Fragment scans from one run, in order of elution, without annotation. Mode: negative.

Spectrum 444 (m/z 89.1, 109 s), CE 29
DOMINANT [>70%]:
88.7
TRACE [<10%]:
75.9

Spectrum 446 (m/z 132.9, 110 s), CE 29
DOMINANT [>70%]:
132.9
TRACE [<10%]:
115.0

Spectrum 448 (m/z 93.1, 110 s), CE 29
DOMINANT [>70%]:
92.8
TRACE [<10%]:
73.0

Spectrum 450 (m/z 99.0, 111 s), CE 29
DOMINANT [>70%]:
98.7
TRACE [<10%]:
54.7

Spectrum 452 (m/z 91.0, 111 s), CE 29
DOMINANT [>70%]:
90.7
TRACE [<10%]:
88.9

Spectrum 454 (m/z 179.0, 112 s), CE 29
DOMINANT [>70%]:
134.8
MAJOR [30-70%]:
142.9	160.9
MINOR [10-30%]:
88.7	118.9	134.2
TRACE [<10%]:
86.7	101.0	106.7	112.9	130.7	133.0	148.7	179.0

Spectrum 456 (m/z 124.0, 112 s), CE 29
DOMINANT [>70%]:
61.6	79.6
MINOR [10-30%]:
104.9	123.8
TRACE [<10%]:
78.8	91.9	92.9	103.7	105.9

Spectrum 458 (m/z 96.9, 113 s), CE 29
DOMINANT [>70%]:
96.7
TRACE [<10%]:
52.8

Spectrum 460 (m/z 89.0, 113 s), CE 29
DOMINANT [>70%]:
88.8
MINOR [10-30%]:
88.0

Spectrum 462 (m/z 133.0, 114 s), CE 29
DOMINANT [>70%]:
132.9
TRACE [<10%]:
114.9

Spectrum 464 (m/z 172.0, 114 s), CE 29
DOMINANT [>70%]:
154.0	172.0
MAJOR [30-70%]:
153.0

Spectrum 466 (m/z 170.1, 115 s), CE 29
DOMINANT [>70%]:
153.0
MAJOR [30-70%]:
152.0
MINOR [10-30%]:
170.0
TRACE [<10%]:
71.8	154.1

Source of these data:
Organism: Nicotiana tabacum
Preparation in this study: Lyophilized leaf (6 mg) extracted in methanol with recovery standards on a MicroLab STAR system; split for LC and GC. LC-MS on Thermo LTQ in positive and negative ion modes.
This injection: strain: White Burley; material: leaf; method: LC-MS negative ion mode, Thermo LTQ
Dataset: M-CMV infected Nicotiana tabacum
